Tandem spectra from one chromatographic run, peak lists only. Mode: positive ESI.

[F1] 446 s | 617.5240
95.0163=2.0,
154.0945=1.4,
177.1665=2.4,
185.1929=2.2,
187.1488=2.4,
189.1736=1.6,
190.1660=1.6,
205.1400=1.5,
229.1922=2.4,
257.2269=2.3,
259.2439=11.0,
260.2490=2.8,
269.2240=10.1,
270.2282=4.4,
355.3036=2.1,
356.3023=1.5,
373.3138=5.7,
437.3769=1.9,
491.4243=1.7,
596.3698=2.4,
597.5703=1.5,
599.5256=22.2,
600.5292=9.7,
601.5258=3.7,
614.3633=1.5,
614.9608=1.9,
615.4053=3.0,
617.5326=100.0

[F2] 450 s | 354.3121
77.0057=12.7,
99.0650=10.0,
100.0720=9.2,
101.0460=15.5,
101.0677=7.8,
113.0782=19.2,
129.0929=12.4,
135.0847=21.0,
137.1374=12.1,
151.0983=11.1,
167.1814=14.9,
197.1636=10.4,
198.1330=9.9,
228.1217=27.6,
251.1988=9.2,
268.2622=8.6,
295.2854=18.9,
297.2901=8.1,
301.2926=11.0,
313.2906=27.6,
315.2930=10.7,
319.2633=9.3,
320.0133=7.2,
329.2864=9.5,
331.3018=100.0,
332.3045=28.5,
337.3120=7.2,
352.3495=8.9

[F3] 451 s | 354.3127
97.0459=6.5,
99.0649=13.8,
99.8519=2.7,
101.0394=10.4,
113.0767=11.8,
118.0815=13.0,
140.0712=12.7,
147.0871=8.6,
148.0893=10.2,
172.1212=9.8,
195.1283=10.8,
228.1224=12.0,
251.2685=8.4,
254.2915=9.5,
295.2860=8.6,
296.2927=10.8,
313.2928=29.9,
327.7757=2.7,
331.3033=71.1,
332.3018=14.8,
332.9885=4.7,
333.3101=10.7,
335.2970=17.2,
335.7043=3.0,
336.2572=6.7,
354.3156=100.0

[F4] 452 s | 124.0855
115.9663=10.3,
124.0870=100.0

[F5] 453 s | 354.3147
101.0716=26.8,
111.0664=13.3,
113.0784=20.7,
131.0848=3.3,
147.0834=26.3,
148.0861=47.3,
154.1036=12.7,
182.1203=5.8,
183.1716=20.2,
216.0821=5.0,
259.2382=19.1,
263.2260=4.1,
295.2788=24.9,
311.2676=17.4,
313.2877=52.5,
314.3199=27.4,
323.1392=9.7,
331.3037=100.0,
332.3191=55.5,
333.3040=11.6,
336.2794=16.8

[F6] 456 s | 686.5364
87.0456=7.6,
133.0868=18.1,
141.1622=7.4,
147.1024=8.5,
161.1139=5.9,
173.1201=7.6,
220.1584=6.7,
226.1081=7.4,
228.1197=17.3,
257.2487=6.4,
315.1766=6.2,
326.0835=8.7,
326.1347=7.4,
349.2411=6.0,
353.2803=13.9,
395.2758=8.2,
461.2692=6.8,
513.0551=6.5,
631.4496=8.2,
647.0159=6.2,
649.2273=8.2,
669.5087=14.9,
670.3466=6.3,
670.5137=9.0,
671.5024=6.1,
684.4225=10.3,
684.9039=6.8,
686.5435=100.0

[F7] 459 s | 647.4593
131.0721=8.8,
210.1204=10.8,
215.1419=8.0,
218.0613=5.1,
257.1850=7.0,
271.2658=6.5,
277.1885=6.5,
299.0628=5.1,
310.1652=4.9,
330.1857=4.7,
348.1827=6.8,
362.2684=6.7,
367.2162=5.7,
381.8255=7.5,
385.2318=6.1,
386.4402=6.9,
417.9345=4.8,
433.2683=6.3,
491.8347=6.4,
503.2591=10.9,
507.1110=7.5,
549.4006=6.5,
608.4381=6.8,
644.3792=7.3,
644.5193=5.1,
644.5831=8.1,
645.4007=8.0,
647.4680=100.0

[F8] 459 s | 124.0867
115.9657=18.7,
124.0897=100.0

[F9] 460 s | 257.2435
111.1171=17.5,
135.1137=7.6,
140.9031=16.9,
201.1842=14.8,
204.7783=10.7,
235.8966=8.9,
257.2459=100.0

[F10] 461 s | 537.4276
89.0609=10.4,
117.0917=15.6,
125.1293=10.2,
129.0919=8.1,
133.0882=14.4,
147.1013=18.5,
156.9871=7.6,
177.1188=23.6,
182.1443=12.7,
221.1378=9.9,
255.2619=8.5,
263.1888=6.8,
283.1828=10.1,
299.1562=7.3,
308.2215=10.0,
320.2296=7.6,
327.2033=26.3,
343.3170=9.5,
359.1967=9.4,
363.9819=8.5,
387.3613=7.7,
394.1971=8.4,
455.8707=6.9,
461.3033=6.7,
477.4744=8.4,
526.7818=10.7,
535.3597=100.0,
537.4339=28.7

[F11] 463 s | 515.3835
85.1013=49.7,
89.0589=36.0,
122.0693=42.3,
133.0859=28.6,
161.1163=45.0,
177.1073=80.4,
188.1116=43.4,
191.1326=100.0,
221.1393=28.6,
249.1724=48.1,
270.2916=42.9,
279.2076=36.0,
313.3106=29.1,
322.7409=36.5,
395.2630=48.1,
397.2412=29.6,
400.4669=34.4,
410.1779=28.0,
420.4083=28.6,
445.2773=33.3,
452.2345=35.4,
455.3068=46.0,
506.3108=65.6,
507.3500=78.8,
507.8452=39.7

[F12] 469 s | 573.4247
89.0593=85.8,
126.9848=17.0,
197.1171=60.4,
210.0727=17.0,
213.1052=64.2,
228.1298=45.3,
243.2375=78.3,
261.1361=90.5,
271.1137=50.9,
273.2635=100.0,
287.1573=35.8,
291.7869=17.0,
320.2599=67.0,
332.0435=46.2,
347.2156=47.2,
355.0589=50.0,
405.1430=66.0,
409.2753=60.4,
441.9150=59.4,
461.2641=71.7,
481.1216=34.0,
483.3812=40.5,
508.8808=63.2,
513.3760=41.5,
533.3097=46.2,
565.9203=73.6,
571.4158=28.3

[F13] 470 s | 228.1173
91.5456=100.0

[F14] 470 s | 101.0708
100.0787=49.6,
100.5076=33.5,
101.0703=100.0

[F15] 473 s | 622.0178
117.0906=36.2,
185.1846=12.9,
196.1379=23.5,
199.1369=16.3,
225.9262=17.8,
233.1924=13.7,
246.0115=13.1,
269.1385=13.4,
273.2415=21.9,
284.0417=15.0,
290.9620=15.5,
312.9436=13.7,
359.2026=19.2,
375.2172=13.1,
385.1801=13.7,
400.2157=18.8,
411.9908=13.7,
413.9847=24.6,
425.2372=14.8,
455.2428=26.1,
461.7863=12.7,
481.3653=18.9,
540.0007=27.6,
618.8693=15.0,
619.4196=100.0,
619.9370=39.0,
620.3431=14.2,
620.4221=58.9

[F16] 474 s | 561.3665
145.0984=83.5,
227.1199=72.8,
244.1650=77.7,
257.1366=92.3,
301.8416=33.0,
351.9207=68.0,
377.2155=63.1,
383.2767=58.3,
393.2650=38.8,
419.2328=84.5,
435.3240=60.2,
457.3265=41.7,
459.2853=65.1,
477.6972=39.8,
501.3218=43.7,
524.9272=60.2,
526.2709=60.2,
543.0181=100.0,
552.6725=67.0,
558.4036=53.4,
559.1255=63.1,
559.4073=94.2,
559.4686=41.7,
559.5198=54.4

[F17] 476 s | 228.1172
145.9574=19.1,
151.1215=17.6,
170.1527=10.1,
182.9602=16.4,
200.1203=11.3,
228.1207=100.0

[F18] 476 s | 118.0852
117.9642=17.3,
118.0863=100.0

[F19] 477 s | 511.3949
85.1019=14.8,
115.0761=10.1,
117.0877=16.1,
135.0798=9.3,
172.9356=10.6,
191.1448=14.2,
209.1241=9.5,
227.1510=11.9,
228.1181=18.1,
235.0016=14.1,
254.8731=13.5,
261.2213=100.0,
262.2185=43.1,
273.2425=12.1,
284.3291=9.6,
287.0495=10.1,
301.2489=9.6,
319.2583=47.7,
320.2675=13.5,
337.1049=12.4,
344.2281=11.1,
375.9409=9.2,
401.2489=10.3,
423.6857=9.5,
480.3107=9.9,
487.3004=11.2,
505.9412=17.7,
509.3338=20.5

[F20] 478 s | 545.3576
87.0490=90.6,
99.1287=75.5,
115.0782=51.0,
167.1156=100.0,
185.1931=83.0,
198.8633=87.7,
285.0519=69.8,
323.2281=82.0,
331.2485=65.1,
346.7401=34.0,
371.2372=64.2,
456.7755=31.1,
459.3160=82.0,
486.7073=78.3,
524.8441=51.0,
541.7017=41.5,
543.3957=44.3,
543.4406=37.7

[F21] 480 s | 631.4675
87.0784=5.4,
89.0639=6.4,
117.0898=4.3,
118.0922=4.5,
143.1064=4.1,
175.1422=4.3,
228.1241=4.2,
234.0237=4.8,
257.1934=4.9,
264.2052=4.8,
289.1570=6.1,
299.0914=6.3,
303.1892=7.3,
305.2892=5.1,
317.2102=4.1,
357.2336=4.5,
420.6953=4.0,
447.2945=5.2,
541.4390=6.7,
566.0503=5.1,
581.8669=5.5,
600.3818=4.4,
611.3882=4.6,
612.8621=5.0,
627.9124=7.3,
628.3799=5.5,
629.6494=4.5,
631.4766=100.0

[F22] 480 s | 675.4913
87.0834=9.8,
97.1002=10.1,
130.0840=7.7,
166.9771=8.2,
214.1498=4.6,
352.3597=6.9,
385.0859=7.8,
456.7786=5.5,
482.3754=7.5,
521.0327=8.2,
557.3235=9.8,
559.4530=4.4,
605.3990=5.7,
615.4860=9.8,
640.9931=4.3,
643.3552=10.4,
655.9625=6.2,
670.8165=4.4,
671.9692=11.4,
672.2737=4.9,
672.4164=6.4,
672.4877=10.3,
672.6498=8.1,
672.9274=6.0,
673.4488=4.4,
673.8746=7.9,
673.9172=10.4,
675.5003=100.0

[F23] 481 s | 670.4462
211.0303=31.5,
213.1481=28.0,
220.8722=32.8,
228.1208=30.6,
229.0085=28.0,
233.1417=34.0,
243.2358=53.9,
254.8743=37.1,
281.2000=43.1,
282.8300=28.9,
346.8687=28.0,
369.3171=26.3,
399.9461=41.8,
407.2345=28.4,
408.9883=28.4,
420.1369=32.8,
451.0622=31.0,
564.3955=35.8,
570.3551=30.6,
580.3834=30.2,
593.1153=36.2,
600.9229=31.5,
601.7018=34.5,
635.3870=35.8,
659.4239=39.2,
666.2122=31.5,
667.9678=69.8,
668.4817=100.0

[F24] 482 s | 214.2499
103.0045=4.3,
132.9230=10.9,
175.0935=17.4,
214.2535=100.0

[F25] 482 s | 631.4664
85.0674=44.9,
117.0954=51.8,
131.1145=36.6,
143.1005=23.6,
168.0923=29.6,
191.1255=37.5,
254.8267=27.3,
256.8258=46.8,
285.2729=31.0,
331.2070=31.9,
347.1526=33.3,
351.2354=26.4,
352.3722=29.6,
354.2456=36.1,
358.2031=37.0,
367.2708=32.4,
422.4035=24.1,
429.3187=37.0,
430.0570=24.1,
446.1151=32.9,
478.2728=27.3,
505.2928=23.2,
523.3977=24.5,
575.3807=25.9,
611.3550=26.9,
614.0087=31.0,
615.3853=28.7,
629.4136=100.0

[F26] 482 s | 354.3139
86.0518=2.8,
90.9765=2.8,
99.0618=5.4,
115.0569=2.3,
127.0946=5.1,
129.0728=2.8,
131.0894=3.4,
140.0860=3.8,
147.0929=2.3,
167.1816=3.1,
195.2056=2.6,
217.2014=2.4,
227.2660=2.6,
245.2290=2.6,
295.2762=3.4,
313.2935=20.1,
314.3004=2.9,
319.3031=2.9,
331.3025=54.0,
332.3045=14.9,
333.2769=2.9,
336.3080=6.8,
337.3176=2.4,
349.2573=2.5,
349.3115=2.8,
350.3144=4.6,
352.3521=2.5,
354.3192=100.0

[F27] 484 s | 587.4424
130.1067=4.3,
133.0836=5.5,
143.1081=5.7,
161.1214=4.2,
215.1638=3.9,
237.1488=5.1,
243.2258=5.6,
245.1553=3.3,
250.1783=4.6,
260.8138=5.9,
261.2113=3.2,
285.1276=6.0,
291.2182=3.5,
309.1958=4.0,
315.2352=4.1,
319.2695=4.8,
328.1218=4.0,
352.7568=6.5,
360.2793=3.4,
401.2459=3.6,
402.1185=4.6,
428.0343=8.0,
435.9365=3.5,
481.2472=3.3,
585.3896=3.3,
585.4300=6.2,
585.5943=3.3,
587.4501=100.0

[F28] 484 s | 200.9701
117.9814=45.8,
137.9541=13.1,
138.9763=88.8,
141.9336=72.0,
156.9830=77.6,
182.9677=100.0,
183.9610=88.8

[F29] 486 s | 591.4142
81.0315=2.5,
132.1231=1.5,
203.1059=1.6,
213.1083=5.1,
214.1968=1.3,
271.1487=1.3,
351.7331=2.2,
352.3768=1.6,
352.8990=1.3,
356.0663=1.6,
365.8626=2.2,
371.2400=1.1,
373.2446=1.9,
428.1988=2.1,
448.6736=1.0,
475.3049=1.6,
529.9058=1.6,
546.4904=1.9,
587.3703=1.4,
587.4436=2.1,
588.3244=1.5,
588.3906=1.4,
588.4619=1.9,
588.8074=2.9,
589.3290=1.6,
589.4011=2.0,
589.4439=4.4,
591.4223=100.0

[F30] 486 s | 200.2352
97.9485=14.9,
138.9718=18.0,
141.1010=12.2,
141.9336=11.7,
155.9776=9.2,
158.9750=18.9,
159.9473=14.0,
159.9715=10.5,
182.9639=22.0,
187.9930=15.3,
200.2380=100.0

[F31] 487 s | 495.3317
81.9631=2.1,
89.0635=9.7,
101.0688=6.2,
133.0842=8.1,
159.8056=2.9,
159.9632=2.7,
173.1375=1.2,
188.1233=1.5,
199.0482=5.7,
243.1830=1.9,
295.9117=3.7,
317.0405=5.8,
327.0593=6.6,
333.0807=1.5,
342.2405=5.4,
389.2319=5.6,
397.2087=6.5,
415.1136=6.1,
429.2841=6.4,
459.8205=5.9,
472.9649=5.6,
475.4015=12.4,
484.3530=6.1,
487.3188=5.5,
490.1205=3.2,
493.3337=9.4,
495.3380=100.0

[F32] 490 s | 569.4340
85.0991=11.2,
115.0790=16.8,
117.0916=37.6,
127.1438=12.2,
177.1283=21.7,
184.8826=21.7,
193.1256=26.5,
228.1106=16.7,
250.1915=13.4,
261.2205=100.0,
262.2216=32.9,
300.8154=11.9,
301.2527=12.2,
303.2659=15.9,
309.2042=12.1,
319.2646=61.2,
349.2628=18.3,
379.7349=11.0,
379.9656=11.3,
478.2415=12.8,
511.3905=10.9,
532.2343=12.5,
551.3068=10.7,
566.8973=12.6,
567.7095=11.2,
567.8313=13.4,
567.8951=11.5,
569.4377=63.5

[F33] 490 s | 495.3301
143.1061=15.6,
161.0817=19.2,
187.1310=5.3,
212.9460=3.8,
228.1170=15.6,
241.0667=5.7,
242.1420=13.3,
340.2923=10.5,
410.7479=12.6,
427.2152=16.0,
455.3306=5.9,
474.1172=10.5,
475.3779=12.8,
489.9132=12.6,
492.7863=6.7,
493.3203=3.4,
495.3338=100.0

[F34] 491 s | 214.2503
213.0915=10.4,
213.1396=35.3,
214.1476=25.3,
214.2525=100.0

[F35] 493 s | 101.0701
100.0748=10.1,
101.0719=100.0

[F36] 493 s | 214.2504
127.0334=2.4,
127.9060=3.4,
133.9295=13.4,
214.2506=100.0

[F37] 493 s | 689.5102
117.0919=100.0,
204.0754=53.0,
215.1466=52.4,
228.1280=88.6,
233.1755=75.3,
246.0858=49.4,
256.1739=56.1,
291.2124=70.5,
303.2117=53.6,
331.2093=45.8,
337.3012=67.5,
343.2606=56.6,
349.2595=47.6,
360.7356=68.7,
366.3714=39.8,
447.3144=39.8,
455.7217=45.2,
505.3349=47.0,
513.7069=41.6,
581.9412=38.0,
589.3990=41.6,
643.3832=69.9,
652.4663=63.9,
659.1804=60.3,
661.4472=39.8,
681.4927=39.8,
686.9120=39.8,
687.4502=44.6

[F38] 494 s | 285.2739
93.0698=27.6,
124.1148=35.7,
158.0310=29.4,
174.1015=50.7,
177.1684=14.5,
189.1675=38.5,
192.8700=28.1,
215.8937=33.5,
222.8853=26.7,
225.1414=39.4,
228.1180=100.0,
230.8641=35.3,
240.2605=12.2,
243.8844=25.3

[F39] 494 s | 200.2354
80.9485=21.8,
136.9763=15.0,
137.9664=21.2,
156.9809=4.8,
158.1024=36.5,
159.9488=12.6,
163.1494=27.3,
182.9750=65.9,
186.1958=8.5,
200.2379=100.0

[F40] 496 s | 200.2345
111.4357=4.2,
182.9663=17.9,
200.2382=100.0

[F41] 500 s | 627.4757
87.0835=11.2,
103.0772=12.2,
117.0939=11.1,
131.0736=10.6,
131.1043=12.1,
135.0792=10.5,
149.0435=9.9,
175.1171=14.0,
193.1330=11.6,
203.1468=11.2,
228.1221=9.3,
234.1805=8.3,
235.0932=10.1,
261.1304=9.3,
261.2239=100.0,
262.2263=8.5,
263.2386=10.7,
319.2692=19.8,
320.2629=11.7,
356.0874=9.0,
359.0240=8.5,
371.0930=13.9,
377.3054=14.6,
435.3987=8.4,
493.3884=14.7,
547.3622=10.5,
597.4024=9.6,
627.4769=53.6

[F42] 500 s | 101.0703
100.0795=19.5,
100.9892=20.1,
101.0738=100.0

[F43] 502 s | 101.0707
82.9359=3.7,
91.5038=16.7,
101.0728=100.0

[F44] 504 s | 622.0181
117.0901=51.2,
125.1343=60.5,
155.1409=44.2,
227.9267=35.5,
228.1194=84.9,
229.1223=40.1,
230.2424=55.8,
243.1160=37.8,
259.9918=39.5,
263.1921=39.5,
264.1853=44.8,
265.1573=44.8,
269.9393=47.7,
270.9182=38.4,
287.1974=54.6,
287.2488=37.2,
289.9376=57.5,
290.9267=56.4,
311.9494=61.1,
317.1918=47.1,
331.9577=55.8,
360.1359=37.8,
418.0792=36.1,
460.7031=38.4,
540.0107=45.9,
541.0300=36.1,
619.4187=65.7,
620.4166=100.0

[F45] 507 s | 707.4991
117.0915=5.8,
140.9044=4.5,
173.1195=4.0,
187.1158=3.6,
191.1235=3.5,
194.9618=3.1,
229.1309=3.8,
231.2521=3.7,
271.2683=3.4,
272.1951=3.6,
317.1078=3.3,
320.8947=4.0,
387.2299=3.6,
397.1191=4.3,
409.3595=3.2,
523.3911=4.7,
551.6205=3.1,
596.5549=2.9,
600.4714=5.2,
665.9521=3.7,
678.4711=3.2,
687.4346=4.0,
703.5104=5.1,
704.5273=16.6,
705.4695=6.1,
705.4965=4.6,
705.5366=10.5,
707.5056=100.0

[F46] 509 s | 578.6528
165.1145=4.9,
256.8192=4.2,
272.1046=4.1,
272.1968=6.0,
298.3430=2.2,
315.7379=5.7,
326.3735=3.7,
342.1327=1.5,
349.2643=1.5,
349.2963=1.3,
372.1283=3.1,
403.9106=3.1,
405.7469=3.5,
424.1769=3.8,
433.2444=4.1,
436.8029=3.1,
459.1414=3.8,
507.3128=1.0,
522.5841=1.1,
537.3706=2.4,
548.3611=3.7,
557.4418=4.2,
560.4233=3.9,
561.4062=2.2,
575.2946=2.2,
575.4308=3.5,
576.3821=8.5,
578.6600=100.0

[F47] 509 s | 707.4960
99.0795=1.2,
117.0923=2.1,
127.0760=1.2,
173.1178=1.0,
199.0159=0.9,
233.1796=0.9,
241.1351=0.9,
262.2206=3.1,
281.0159=1.1,
283.2610=1.6,
296.8615=1.1,
301.7032=0.9,
313.2039=1.1,
373.3256=1.0,
387.2588=1.5,
487.3301=1.2,
581.4517=0.9,
619.4381=0.9,
621.3803=0.9,
621.4108=1.4,
701.5164=1.0,
703.5302=1.1,
703.7177=1.0,
704.4153=1.3,
704.5716=2.9,
705.4924=0.9,
705.5780=0.9,
707.5043=100.0

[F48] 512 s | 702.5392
117.0915=25.8,
137.1146=27.0,
163.1116=28.1,
175.1229=39.6,
177.1246=24.9,
223.0625=33.4,
228.1197=25.8,
233.1973=25.5,
258.1657=22.6,
261.2209=100.0,
262.2331=44.9,
314.1021=23.8,
319.2523=23.2,
319.2847=24.0,
334.8667=24.9,
353.2245=24.0,
457.0422=28.7,
479.0289=29.3,
493.3904=35.5,
545.3906=22.9,
659.4200=22.9,
660.4174=33.1,
683.4631=26.4,
686.5267=27.6,
699.4723=67.4,
699.9858=33.7,
700.4843=72.4,
702.5447=87.7

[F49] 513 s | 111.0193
110.0723=100.0,
111.0560=69.3,
111.0909=49.6

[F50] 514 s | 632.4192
135.1005=4.2,
157.1207=11.2,
175.1468=3.7,
228.9385=2.2,
276.0095=2.8,
295.1641=2.6,
295.1902=3.5,
299.3026=4.2,
300.0549=3.1,
301.2750=2.4,
313.1259=2.3,
345.0495=3.5,
353.2295=2.8,
373.3150=2.9,
391.2646=3.5,
480.2931=3.2,
488.2853=2.3,
496.8947=4.2,
501.2906=2.6,
507.2097=2.5,
543.3333=2.5,
566.5974=3.0,
573.4154=4.3,
604.8970=3.7,
621.4467=2.4,
629.4417=3.0,
630.4548=8.6,
632.4270=100.0

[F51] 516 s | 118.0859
117.0702=18.4,
118.0856=100.0

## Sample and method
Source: Homo sapiens
Acquired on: maXis
Preparation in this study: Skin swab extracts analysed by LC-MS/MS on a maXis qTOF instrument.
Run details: material: skin swab extract
Study: skin swabs
